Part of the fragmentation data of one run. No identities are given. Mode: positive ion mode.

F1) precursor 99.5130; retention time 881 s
{88.005, 891}
{94.944, 85}
{97.010, 999}
{97.979, 111}
{98.012, 427}

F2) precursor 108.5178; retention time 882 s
{74.938, 101}
{78.001, 371}
{78.998, 207}
{87.005, 961}
{88.006, 371}
{96.012, 346}
{97.010, 779}
{98.013, 999}
{99.136, 214}
{106.015, 502}

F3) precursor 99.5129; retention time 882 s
{87.006, 69}
{88.006, 467}
{89.002, 165}
{97.009, 999}
{98.008, 185}

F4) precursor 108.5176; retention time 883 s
{80.939, 63}
{82.015, 93}
{84.003, 108}
{87.004, 661}
{88.006, 420}
{92.948, 63}
{94.005, 100}
{95.013, 97}
{96.010, 457}
{97.012, 535}
{97.855, 45}
{98.015, 999}
{100.017, 353}
{105.016, 85}
{106.018, 89}

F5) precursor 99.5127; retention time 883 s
{87.005, 77}
{88.005, 563}
{96.009, 103}
{97.009, 999}
{98.008, 181}

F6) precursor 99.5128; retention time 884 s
{77.999, 51}
{87.005, 590}
{88.006, 358}
{92.950, 42}
{96.010, 739}
{97.010, 999}
{98.009, 139}

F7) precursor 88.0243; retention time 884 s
{78.000, 720}
{86.007, 999}

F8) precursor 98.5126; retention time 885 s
{77.999, 47}
{86.009, 72}
{87.005, 999}
{87.100, 44}
{95.012, 53}
{96.010, 724}
{97.010, 230}

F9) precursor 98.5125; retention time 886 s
{78.000, 78}
{86.007, 94}
{87.005, 999}
{90.949, 87}
{95.012, 108}
{96.010, 845}
{97.011, 73}

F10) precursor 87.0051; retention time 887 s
{77.002, 999}
{84.016, 484}
{87.004, 903}

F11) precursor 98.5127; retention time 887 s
{78.001, 80}
{86.007, 70}
{87.005, 999}
{90.948, 77}
{96.010, 815}

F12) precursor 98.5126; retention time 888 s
{78.001, 52}
{86.008, 73}
{87.005, 999}
{90.950, 85}
{95.012, 95}
{96.010, 966}
{97.012, 73}

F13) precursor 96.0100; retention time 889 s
{84.008, 999}
{86.009, 631}
{87.003, 736}
{90.946, 894}
{96.010, 683}

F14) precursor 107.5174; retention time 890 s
{77.001, 333}
{86.007, 999}
{86.060, 87}
{87.005, 434}
{88.953, 119}
{93.024, 55}
{95.013, 979}
{96.010, 449}
{96.076, 49}
{98.013, 400}
{99.947, 87}
{104.016, 145}
{105.014, 78}

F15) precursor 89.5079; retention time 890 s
{78.001, 100}
{86.007, 78}
{87.005, 999}

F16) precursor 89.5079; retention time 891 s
{78.000, 70}
{86.007, 124}
{87.005, 999}

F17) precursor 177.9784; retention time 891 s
{84.962, 257}
{91.054, 318}
{97.970, 590}
{104.053, 454}
{111.968, 318}
{111.984, 212}
{114.969, 303}
{119.049, 908}
{124.943, 303}
{126.973, 817}
{128.936, 242}
{128.953, 439}
{131.004, 666}
{131.971, 454}
{132.959, 288}
{132.976, 454}
{133.996, 197}
{134.954, 378}
{137.960, 272}
{144.924, 469}
{154.988, 393}
{155.973, 999}
{156.949, 378}
{158.958, 227}
{158.991, 348}
{159.970, 908}
{160.958, 212}
{161.068, 378}
{162.968, 500}
{167.024, 742}
{168.979, 242}
{171.970, 560}
{172.972, 348}
{177.981, 817}

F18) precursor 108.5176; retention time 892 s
{78.000, 95}
{86.007, 71}
{87.005, 999}
{95.013, 61}
{96.010, 703}
{98.016, 43}
{99.947, 49}
{105.015, 71}

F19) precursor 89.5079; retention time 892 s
{78.001, 61}
{86.008, 83}
{87.005, 999}

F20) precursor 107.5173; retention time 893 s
{77.002, 195}
{84.018, 146}
{86.008, 999}
{87.005, 309}
{88.914, 96}
{93.022, 231}
{95.012, 743}
{96.012, 302}
{97.993, 100}
{98.016, 117}
{104.020, 160}
{105.027, 132}

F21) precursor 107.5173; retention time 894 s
{78.935, 103}
{84.016, 293}
{86.008, 487}
{87.006, 365}
{93.025, 162}
{95.014, 999}
{96.010, 187}
{97.952, 91}
{98.014, 97}
{98.949, 59}
{104.012, 78}
{106.004, 94}

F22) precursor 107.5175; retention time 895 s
{79.937, 64}
{82.982, 64}
{84.018, 89}
{85.006, 260}
{85.943, 55}
{86.007, 999}
{86.039, 52}
{87.004, 236}
{88.953, 156}
{93.022, 472}
{95.012, 567}
{95.032, 129}
{97.009, 110}
{97.951, 64}
{98.013, 95}
{99.012, 104}
{104.018, 83}

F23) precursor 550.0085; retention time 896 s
{115.960, 124}
{133.971, 162}
{134.972, 45}
{247.928, 86}
{321.930, 57}
{433.945, 41}
{469.984, 45}
{525.995, 157}
{526.994, 999}
{527.493, 356}
{527.991, 103}
{528.984, 71}
{537.014, 43}
{538.502, 115}
{539.484, 48}

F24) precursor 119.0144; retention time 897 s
{74.956, 183}
{76.933, 398}
{89.966, 183}
{94.016, 451}
{94.943, 172}
{96.010, 333}
{97.010, 322}
{99.946, 333}
{101.072, 247}
{104.039, 236}
{105.043, 247}
{105.953, 247}
{105.973, 269}
{107.017, 279}
{108.014, 999}
{112.980, 183}
{113.948, 322}
{113.964, 559}
{115.958, 204}
{116.973, 204}
{119.016, 677}

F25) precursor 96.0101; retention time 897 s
{78.002, 72}
{85.009, 44}
{86.007, 137}
{87.006, 999}
{90.949, 93}
{96.010, 586}

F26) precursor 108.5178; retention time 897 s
{78.001, 104}
{86.008, 109}
{87.005, 999}
{90.949, 110}
{95.013, 45}
{96.010, 515}
{97.010, 53}
{99.949, 310}

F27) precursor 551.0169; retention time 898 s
{115.958, 87}
{117.958, 44}
{133.970, 161}
{361.187, 44}
{433.932, 60}
{504.957, 51}
{505.117, 42}
{512.110, 51}
{517.977, 42}
{519.003, 47}
{519.504, 43}
{525.992, 55}
{526.489, 43}
{526.990, 999}
{527.498, 215}
{527.976, 44}
{528.012, 64}
{537.498, 65}
{538.498, 654}
{539.006, 320}
{539.505, 260}
{540.506, 63}
{549.005, 59}

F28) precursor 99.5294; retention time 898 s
{78.001, 104}
{86.008, 42}
{87.005, 999}
{90.949, 111}
{96.010, 435}
{97.011, 43}

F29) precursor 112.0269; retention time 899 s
{78.001, 92}
{87.005, 999}
{88.006, 130}
{90.949, 236}
{96.010, 523}
{97.010, 244}
{98.009, 48}
{99.014, 54}
{99.949, 235}
{100.944, 67}
{106.016, 120}

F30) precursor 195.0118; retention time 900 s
{86.952, 207}
{107.049, 175}
{110.980, 147}
{116.962, 135}
{126.976, 100}
{127.998, 147}
{129.991, 139}
{132.961, 378}
{133.956, 107}
{135.044, 223}
{139.075, 111}
{142.992, 123}
{147.963, 151}
{148.988, 438}
{149.987, 107}
{150.965, 330}
{154.972, 139}
{155.972, 713}
{156.971, 143}
{159.968, 143}
{162.905, 103}
{164.983, 613}
{165.962, 179}
{167.967, 119}
{169.019, 115}
{169.958, 96}
{170.986, 103}
{172.975, 171}
{173.983, 999}
{177.952, 100}
{180.126, 115}
{188.927, 187}
{189.955, 131}
{192.950, 119}
{192.976, 657}
{193.161, 103}

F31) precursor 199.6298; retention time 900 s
{74.954, 63}
{84.940, 63}
{88.952, 65}
{90.948, 77}
{97.971, 140}
{98.976, 63}
{100.938, 123}
{106.989, 84}
{107.951, 127}
{114.972, 293}
{116.987, 61}
{118.943, 201}
{125.962, 86}
{128.954, 209}
{131.973, 119}
{132.963, 79}
{135.945, 144}
{136.943, 69}
{145.943, 79}
{146.956, 144}
{150.971, 90}
{153.951, 84}
{156.968, 157}
{157.969, 84}
{158.961, 999}
{159.948, 100}
{159.965, 146}
{160.949, 123}
{164.157, 63}
{175.960, 117}
{175.984, 159}
{176.972, 757}
{177.953, 577}
{177.975, 265}
{178.976, 121}
{195.963, 309}

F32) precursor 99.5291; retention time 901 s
{78.000, 127}
{86.008, 103}
{87.005, 999}
{88.006, 75}
{90.950, 66}
{96.010, 520}
{97.012, 84}

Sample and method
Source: Mus musculus
Acquired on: maXis
Study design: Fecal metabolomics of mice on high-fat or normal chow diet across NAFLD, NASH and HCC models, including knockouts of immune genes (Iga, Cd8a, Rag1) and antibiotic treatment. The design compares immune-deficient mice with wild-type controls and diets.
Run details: material: feces; extract: ethanol-water (9:1); antibiotics: none; treatment: normal chow diet; time: 2 months; strain: C57Bl/6; method: reverse phase C18, ESI positive, maXis Impact HD
Study: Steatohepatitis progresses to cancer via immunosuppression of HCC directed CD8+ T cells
